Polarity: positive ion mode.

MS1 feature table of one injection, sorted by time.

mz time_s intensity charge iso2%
558.500 979 1.2e1 - -
451.800 979 5.1e0 - -
136.026 979 1.5e1 - -
355.294 979 1.4e1 - -
310.314 979 9.1e0 - -
596.600 980 2.7e1 - -
186.982 980 2.4e1 - -
182.197 980 2.3e1 - -
453.802 980 2.1e1 - -
582.599 980 3.5e1 - -
608.609 980 3.2e1 - -
538.523 980 3.0e1 - -
584.599 980 1.5e1 - -
639.635 980 1.2e1 - -
513.512 980 1.1e1 - -
689.645 980 1.0e1 - -
558.492 980 7.8e0 - -
682.608 980 7.1e0 - -
591.573 981 2.1e1 - -
635.636 981 1.9e1 - -
590.567 981 2.9e1 - -
548.513 981 2.5e1 - -
540.544 981 2.4e1 - -
521.487 981 1.7e1 - -
551.531 981 1.5e1 - -
530.478 981 1.2e1 - -
433.217 981 9.1e0 - -
185.118 981 7.2e0 - -
709.708 981 6.1e0 - -
648.643 982 3.2e1 - -
581.572 982 2.1e1 - -
142.101 982 1.1e1 - -
504.439 982 1.0e1 - -
149.937 982 1.0e1 - -
632.626 983 2.6e1 - -
113.016 983 2.2e1 - -
660.641 983 2.1e1 - -
136.026 983 1.6e1 - -
632.614 983 2.8e1 - -
145.961 983 2.0e1 - -
